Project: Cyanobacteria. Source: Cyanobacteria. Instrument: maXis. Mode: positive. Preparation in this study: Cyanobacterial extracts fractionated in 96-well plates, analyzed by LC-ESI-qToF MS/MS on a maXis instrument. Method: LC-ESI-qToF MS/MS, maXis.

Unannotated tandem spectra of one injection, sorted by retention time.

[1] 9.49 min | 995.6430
[
201.040	11
261.188	8
313.278	9
346.246	7
347.090	21
348.098	9
363.090	21
364.087	18
405.132	7
478.170	7
503.446	8
603.210	8
651.254	9
652.270	7
659.360	57
660.368	7
661.370	9
701.371	9
706.462	8
718.356	7
731.379	15
732.379	12
787.446	7
825.457	44
826.454	25
827.519	9
828.452	9
831.529	13
865.491	13
867.502	15
881.476	9
907.504	100
908.503	55
909.508	26
977.579	30
978.588	13
]

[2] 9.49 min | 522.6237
[
99.056	46
142.030	45
163.074	57
177.107	46
264.271	63
268.304	48
270.270	46
270.316	76
271.319	46
283.201	45
297.291	49
313.292	48
314.279	54
320.860	66
335.246	42
395.298	67
409.128	52
428.283	49
436.695	53
438.123	55
467.266	60
483.386	63
513.379	52
518.092	47
519.211	45
519.379	100
520.357	93
520.576	69
]

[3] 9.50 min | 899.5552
[
157.020	3
226.954	4
265.191	3
299.076	5
300.077	3
327.121	3
369.154	5
379.186	10
412.249	3
497.305	9
498.314	4
510.282	3
523.755	3
537.297	6
538.303	4
569.342	5
586.281	3
589.450	4
615.272	4
652.452	3
665.468	3
698.448	4
703.380	4
713.878	3
719.439	3
831.521	100
832.522	49
833.534	21
834.532	7
853.509	18
854.510	4
855.513	6
857.125	4
895.568	7
896.569	7
897.510	4
]

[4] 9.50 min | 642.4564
[
108.083	22
128.955	23
217.111	27
220.942	23
226.960	21
227.110	19
254.146	39
283.268	24
293.250	18
299.205	19
301.253	21
313.278	23
358.146	21
358.206	25
361.267	26
381.324	22
391.171	25
393.204	23
443.390	19
447.295	24
449.246	25
482.262	27
484.445	22
550.354	24
611.464	18
629.506	22
632.427	25
633.463	21
638.863	19
639.406	100
639.558	22
639.940	31
640.419	54
640.442	63
640.506	24
640.953	27
]

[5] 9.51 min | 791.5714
[
108.091	7
125.100	19
141.069	7
151.071	6
174.043	7
175.116	7
177.132	7
187.148	11
215.153	6
221.231	7
281.191	14
299.200	26
300.202	10
301.221	15
313.273	62
314.280	10
367.279	7
368.288	11
373.233	8
374.242	7
391.248	12
400.269	8
449.316	7
469.292	7
521.301	9
611.468	23
613.467	7
629.474	100
630.480	37
631.477	22
632.508	7
641.489	6
755.523	8
775.525	8
788.505	16
789.507	29
]

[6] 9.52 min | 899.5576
[
104.992	4
243.208	5
299.075	7
313.277	6
357.206	12
358.207	4
359.219	4
362.924	6
371.372	4
379.184	11
387.137	4
467.531	4
497.306	16
537.299	5
538.300	7
575.283	8
615.267	6
624.255	4
631.504	4
652.441	4
741.869	4
828.912	4
831.325	5
831.520	100
831.639	4
832.522	55
833.528	45
834.538	6
853.494	22
854.508	9
863.576	5
877.571	4
895.575	7
896.506	5
896.569	7
897.575	12
]

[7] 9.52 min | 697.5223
[
57.916	47
125.120	61
141.069	49
150.065	66
195.150	47
247.142	45
255.164	60
263.169	53
283.763	52
285.226	54
288.914	51
291.161	45
294.152	44
301.214	44
312.285	93
313.267	47
314.275	51
341.202	46
349.205	69
371.085	54
402.242	44
411.271	48
415.178	47
416.224	47
418.236	52
461.121	72
466.542	52
637.479	56
681.597	53
688.267	47
693.445	78
693.934	53
694.383	100
694.949	60
695.390	54
695.450	71
]

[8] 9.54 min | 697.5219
[
105.068	46
146.066	45
158.961	50
159.144	42
211.145	45
226.956	100
255.088	47
268.310	71
272.238	53
279.146	52
288.916	80
296.087	45
303.092	42
311.287	50
335.267	56
347.182	48
362.932	50
371.169	48
383.366	78
397.261	46
424.756	48
430.921	49
438.288	59
487.290	43
495.835	43
537.337	43
548.272	45
559.219	44
591.445	46
611.407	47
664.434	43
675.517	54
679.407	45
681.509	43
694.955	58
695.496	73
]

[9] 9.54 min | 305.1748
[
233.191	57
271.710	100
303.103	59
]

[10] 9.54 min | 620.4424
[
144.079	41
149.136	52
175.071	42
220.936	40
226.950	88
236.247	63
239.126	52
320.257	48
329.253	53
331.177	48
335.234	38
365.206	45
378.914	43
393.211	39
456.412	42
490.285	38
491.202	41
495.312	49
531.353	42
586.804	59
604.601	32
608.925	46
617.337	75
617.401	99
617.922	47
618.435	97
618.512	39
618.903	48
618.938	100
]

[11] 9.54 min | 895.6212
[
257.123	12
301.092	16
329.196	11
357.204	17
373.234	9
375.301	10
379.184	18
380.155	10
406.965	9
451.347	9
489.176	11
497.310	22
499.212	9
514.875	9
519.295	9
531.293	16
537.298	12
545.411	10
551.338	9
575.281	10
613.356	14
615.270	10
665.390	13
689.620	10
791.502	13
831.521	100
832.525	26
847.493	9
852.619	10
853.504	18
854.518	12
877.558	13
891.529	22
892.479	9
892.666	12
893.557	22
]

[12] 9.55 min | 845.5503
[
129.990	25
151.074	29
173.089	25
182.120	23
235.134	24
243.102	24
265.161	32
278.067	25
295.112	24
301.095	31
302.227	28
313.271	67
315.102	27
342.081	25
356.227	25
373.197	36
387.132	27
407.209	27
412.284	27
476.375	28
477.205	25
497.303	100
498.315	35
550.208	25
570.323	29
595.352	26
623.374	24
653.383	29
714.503	26
718.423	35
719.396	43
720.396	65
721.408	59
759.430	34
777.534	25
843.517	34
]

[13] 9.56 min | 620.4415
[
182.158	70
187.149	50
203.056	55
208.103	60
210.111	62
226.952	46
236.240	76
248.205	56
284.840	51
307.145	56
359.174	50
397.401	59
404.929	55
421.376	51
468.889	46
491.322	53
531.432	45
551.456	64
555.425	45
555.477	56
558.482	64
565.898	56
573.411	46
579.416	55
583.503	54
601.657	68
604.602	50
605.303	51
605.411	54
614.985	50
617.422	94
617.937	92
618.365	78
618.421	100
]

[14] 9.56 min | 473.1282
[
98.977	7
105.068	7
116.055	15
128.146	7
153.071	7
169.032	8
172.116	33
173.119	12
174.112	11
221.217	6
260.093	9
264.035	7
285.028	8
286.029	7
287.078	9
288.031	8
307.079	8
313.273	13
317.674	7
325.198	7
341.240	6
385.235	7
386.173	6
406.396	7
407.010	7
433.760	6
441.302	6
451.327	12
454.935	6
459.317	15
470.439	8
471.103	100
471.201	7
471.248	12
471.297	11
471.378	8
]

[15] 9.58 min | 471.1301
[
116.054	70
128.143	17
158.967	13
172.028	10
172.117	100
173.124	17
174.112	10
183.077	13
183.104	14
185.140	11
199.014	11
218.074	10
220.079	10
259.109	11
268.025	11
270.017	11
271.114	13
284.023	10
286.035	24
294.020	11
312.286	10
313.273	12
315.013	12
321.720	12
337.146	12
347.053	10
363.213	10
366.009	13
372.187	12
395.175	10
402.379	11
409.998	14
451.331	10
467.532	16
468.536	38
469.290	58
]

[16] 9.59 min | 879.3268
[
172.117	3
315.098	2
335.227	2
364.298	2
471.105	100
472.106	23
473.102	61
474.106	8
475.101	7
653.388	3
747.443	3
793.470	2
875.539	2
877.552	3
]

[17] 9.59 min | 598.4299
[
117.090	33
131.072	25
133.087	22
136.078	39
158.964	38
166.091	32
207.088	24
215.128	26
240.726	33
256.961	24
262.863	29
265.262	23
272.213	26
275.040	22
314.244	22
349.340	28
361.278	25
362.916	26
366.889	24
462.273	26
464.886	23
466.892	27
516.982	26
521.403	25
530.355	22
533.044	25
542.433	30
563.369	32
567.381	28
567.414	24
569.321	28
579.124	24
595.380	100
595.916	24
596.389	59
596.820	24
]

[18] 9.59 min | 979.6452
[
157.120	12
175.035	14
217.093	19
226.954	14
228.954	13
257.066	14
296.143	13
318.175	15
359.250	12
370.159	12
371.166	14
441.314	15
456.303	14
472.930	12
476.103	13
489.314	14
521.348	21
539.120	14
543.314	16
550.270	14
566.353	13
581.276	16
585.308	13
616.521	12
628.305	15
659.359	31
660.362	25
713.001	13
723.343	28
843.559	14
847.519	18
851.599	16
890.496	18
911.573	13
947.851	14
977.582	100
]

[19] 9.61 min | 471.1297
[
116.054	23
128.141	18
132.170	14
141.126	11
156.149	11
159.122	11
167.085	17
172.118	100
173.120	17
174.113	15
181.125	12
188.092	11
232.733	11
243.121	14
259.092	14
268.023	17
269.959	13
270.019	19
276.120	12
286.041	23
288.032	11
297.154	11
314.283	11
332.816	11
335.133	13
362.322	11
380.877	12
395.162	16
405.935	15
433.333	11
434.809	11
451.238	12
468.540	30
469.243	15
469.288	66
469.555	22
]

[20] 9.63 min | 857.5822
[
111.116	24
135.079	28
155.096	27
166.086	24
195.059	28
226.957	43
265.262	31
294.235	26
298.819	31
311.162	24
313.276	44
314.277	29
340.292	32
358.209	34
361.270	26
369.157	27
374.282	27
385.302	30
403.341	28
404.989	24
466.534	43
469.212	27
495.565	25
523.319	100
524.340	46
544.321	25
545.301	26
565.307	24
578.568	26
594.989	26
696.480	29
716.336	26
783.464	24
793.493	32
853.528	29
855.567	32
]

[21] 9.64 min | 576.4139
[
133.096	50
158.967	51
166.083	51
175.156	49
208.135	46
219.124	84
232.129	64
242.148	51
255.216	47
256.294	47
276.894	56
288.928	53
297.140	80
307.275	59
320.262	54
358.782	74
367.324	51
397.242	49
398.270	54
405.157	47
442.858	47
451.919	64
506.455	53
508.333	64
555.449	51
557.501	55
565.387	50
565.884	53
566.395	54
569.297	50
573.385	65
573.835	53
573.901	47
574.336	51
574.407	100
574.908	57
]

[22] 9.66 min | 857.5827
[
184.072	44
227.079	19
243.090	19
250.114	17
250.237	17
256.212	18
259.076	27
271.229	22
284.226	17
313.277	33
315.104	20
326.214	17
350.881	17
357.202	42
363.254	21
369.154	22
389.264	17
457.196	17
467.287	18
494.582	17
497.232	25
523.323	100
524.322	28
532.400	21
545.240	17
552.292	19
575.285	29
653.826	17
655.180	19
658.479	20
679.506	19
717.540	17
771.115	18
845.686	19
853.606	17
854.578	28
]

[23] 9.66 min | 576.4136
[
90.976	22
122.101	18
124.085	33
145.046	20
173.077	30
243.115	20
265.969	18
270.305	18
288.171	18
291.256	18
299.174	19
313.271	24
352.153	18
364.803	18
388.864	20
401.250	18
437.856	18
441.297	20
467.210	18
487.317	18
501.345	22
540.331	20
542.335	22
542.516	22
542.845	20
556.441	16
565.895	32
566.414	18
566.888	18
573.263	18
573.311	18
573.363	33
573.848	18
573.906	69
574.408	100
574.904	41
]

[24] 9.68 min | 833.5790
[
152.149	7
163.064	7
184.080	7
187.149	8
226.953	15
241.195	8
265.265	7
313.272	12
315.296	7
318.157	9
338.291	8
339.291	11
340.293	9
359.214	11
362.118	7
362.925	11
391.244	13
392.257	7
396.933	7
419.206	9
441.264	7
497.307	43
498.309	17
499.322	9
522.597	10
577.289	12
637.479	8
655.498	13
661.356	11
661.443	7
702.855	10
704.419	7
829.499	10
830.515	18
830.858	8
831.521	100
]

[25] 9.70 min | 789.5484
[
137.131	22
154.126	21
175.137	25
184.083	22
187.083	25
187.146	21
226.947	43
243.207	24
246.181	26
264.281	21
275.234	29
289.226	23
313.273	50
314.279	23
317.206	21
332.192	21
350.170	23
350.296	21
365.142	26
402.298	21
452.274	24
467.347	24
469.273	100
483.319	26
505.143	21
533.360	26
589.256	21
607.513	26
611.455	32
613.487	23
614.477	29
629.476	57
652.503	21
673.524	24
774.533	23
787.485	24
]

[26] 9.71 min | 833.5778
[
129.057	8
133.102	8
139.152	10
158.964	10
184.072	9
207.102	8
226.949	16
228.810	11
228.951	8
281.202	9
313.277	13
339.305	8
357.203	11
361.194	8
375.171	9
399.227	11
430.917	12
497.311	46
498.312	12
519.305	16
522.603	12
569.333	12
578.303	9
582.418	8
614.511	8
617.474	9
629.457	13
655.496	10
675.515	11
686.391	10
714.388	9
762.514	8
829.509	15
830.507	11
831.519	100
831.742	9
]

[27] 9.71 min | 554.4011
[
111.118	52
133.084	46
137.134	58
158.059	53
166.088	44
176.163	46
185.129	55
186.083	46
201.102	48
284.313	51
315.165	56
336.266	62
336.763	52
403.840	71
419.940	48
430.914	49
443.830	49
465.289	43
472.190	51
505.823	51
506.347	48
524.264	45
524.879	63
543.874	100
544.376	49
544.822	47
548.833	55
549.070	61
550.694	46
551.355	97
551.409	49
551.643	44
551.895	100
552.278	53
552.359	87
]

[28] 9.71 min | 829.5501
[
135.119	16
147.116	18
158.969	15
184.084	17
191.114	18
239.232	16
244.168	17
282.210	16
308.259	15
313.270	72
320.885	18
323.202	15
357.209	15
359.225	24
369.160	20
374.181	15
375.318	16
468.841	15
494.560	18
497.305	100
498.314	17
523.312	16
575.282	22
577.296	15
617.471	20
648.486	20
678.402	17
752.471	18
794.591	15
813.554	28
817.486	15
826.536	19
826.601	33
827.490	15
827.558	20
827.615	20
]

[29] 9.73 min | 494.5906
[
136.920	21
165.164	23
197.060	24
216.183	21
228.253	20
242.285	25
243.292	23
258.171	30
270.314	29
288.917	27
293.243	23
301.747	21
310.317	28
315.151	23
317.150	18
356.910	18
365.678	24
367.339	21
369.164	31
369.876	31
387.324	22
412.184	23
437.226	21
455.116	19
463.781	25
472.805	20
489.292	26
491.307	19
492.135	20
492.280	19
492.365	21
492.553	100
]

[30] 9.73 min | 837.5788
[
130.135	27
165.126	32
184.072	44
187.114	25
188.076	21
189.163	21
197.095	24
226.957	35
286.101	21
304.102	26
313.272	21
335.184	55
336.181	27
344.183	22
357.235	23
360.227	22
405.222	21
430.923	22
463.939	24
475.331	22
519.320	24
553.261	100
554.264	42
566.885	28
577.320	26
629.476	35
630.503	22
675.513	31
676.520	31
702.867	30
703.879	30
745.866	24
771.469	31
833.534	66
834.537	79
835.538	59
]

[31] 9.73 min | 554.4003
[
101.060	28
135.114	25
226.948	28
228.112	28
231.194	31
233.116	25
238.921	28
259.083	26
265.982	37
329.168	26
334.187	28
350.968	36
351.702	39
352.909	29
357.239	47
361.138	27
362.921	38
363.722	28
372.736	30
380.280	30
411.038	39
417.733	31
454.732	33
473.095	30
508.546	30
519.542	34
520.331	28
520.840	32
522.514	30
543.378	44
551.353	100
551.475	30
551.905	54
552.362	57
552.536	27
552.896	38
]

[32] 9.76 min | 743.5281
[
133.944	18
185.056	17
200.164	21
200.919	20
226.952	31
228.160	17
240.233	19
257.184	24
297.061	16
311.281	16
336.949	17
362.928	19
393.161	16
393.342	17
404.245	18
425.225	21
453.333	23
474.919	16
487.263	45
489.261	23
497.311	68
498.317	19
513.410	19
530.452	16
577.559	22
579.512	19
610.523	18
632.117	20
644.519	18
693.416	16
697.442	18
706.508	17
724.636	20
730.395	18
741.473	100
741.566	27
]

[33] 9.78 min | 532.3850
[
166.065	47
166.106	46
210.117	49
220.182	49
226.951	39
230.151	44
236.050	53
243.134	44
253.113	39
269.697	37
277.186	42
312.205	40
317.157	39
318.789	41
382.261	35
395.234	100
396.224	35
399.944	51
426.308	48
433.226	53
455.330	40
474.402	37
476.711	39
521.373	48
521.885	53
525.276	35
529.305	91
529.387	80
529.571	40
529.883	56
530.379	36
530.531	100
530.799	42
]

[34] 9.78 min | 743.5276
[
135.084	14
145.050	15
158.966	13
159.122	16
191.039	13
200.949	13
226.950	26
236.261	12
237.152	18
240.235	12
241.128	13
243.944	15
257.171	16
274.255	13
313.260	14
314.275	13
330.208	15
331.105	13
338.968	13
339.159	14
356.322	15
362.383	14
367.186	15
375.221	13
413.263	13
487.254	57
497.313	32
542.486	13
564.413	13
606.900	16
699.464	25
723.115	17
739.512	18
740.621	13
741.476	100
741.539	13
]

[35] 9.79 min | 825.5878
[
139.039	30
145.095	33
147.117	29
161.164	28
191.103	31
199.115	29
203.176	39
217.172	38
239.240	31
267.211	38
298.221	38
299.203	29
313.273	100
357.205	60
361.280	42
369.956	38
409.204	28
419.288	32
433.288	27
447.295	35
497.309	51
511.262	38
523.328	34
524.323	65
575.271	34
629.478	61
630.482	50
646.474	39
661.116	27
663.496	64
664.493	35
665.530	27
793.532	30
807.544	36
823.517	62
823.614	35
]

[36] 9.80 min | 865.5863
[
119.092	23
147.129	19
184.072	29
192.873	17
201.040	18
203.177	25
226.957	21
243.097	18
257.162	18
281.146	17
303.052	17
313.268	21
314.287	21
325.209	18
362.934	19
396.787	20
479.187	20
483.259	20
497.308	33
522.322	22
545.311	87
546.315	24
561.303	43
562.316	61
613.360	54
613.482	25
614.355	33
657.434	17
666.737	17
693.427	20
766.490	19
784.373	19
806.505	23
822.319	18
833.541	46
863.530	100
]

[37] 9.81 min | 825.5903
[
132.095	11
151.113	11
155.112	12
171.117	14
177.137	10
215.141	13
239.238	11
255.213	13
259.115	11
267.210	18
285.226	12
294.953	11
299.198	16
300.199	12
313.273	42
314.270	17
315.104	11
349.201	17
357.202	58
359.255	20
361.273	25
425.283	10
497.306	43
523.330	16
524.376	11
525.323	12
567.285	15
569.324	11
575.283	17
613.482	11
629.477	40
630.478	18
663.495	27
664.494	17
791.524	15
823.518	100
]

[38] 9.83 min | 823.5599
[
131.087	11
141.074	8
183.117	8
184.075	12
219.092	8
277.179	16
283.218	21
285.221	10
299.199	11
313.274	44
341.248	8
349.200	39
350.203	12
361.273	10
363.283	8
497.308	37
498.313	9
522.605	12
523.331	20
567.279	100
568.282	28
569.282	8
570.282	9
627.447	10
629.480	29
630.484	15
643.458	12
645.461	14
661.466	13
663.495	58
664.497	16
665.495	15
738.447	10
791.523	9
807.529	8
821.644	9
]

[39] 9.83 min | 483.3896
[
134.094	22
185.005	22
236.116	19
240.098	23
353.175	34
359.206	26
417.157	26
421.268	22
441.291	39
443.303	24
445.262	22
462.467	19
463.363	17
468.391	24
469.231	21
474.799	20
475.224	20
480.549	61
481.264	100
481.549	22
]

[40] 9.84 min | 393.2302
[
105.074	80
149.026	100
162.032	85
165.162	69
171.117	73
173.074	61
178.966	64
210.115	68
255.061	61
266.223	59
315.223	69
329.248	83
331.251	61
344.867	66
349.260	66
355.245	69
373.106	92
390.342	71
391.152	59
391.198	54
391.275	68
]
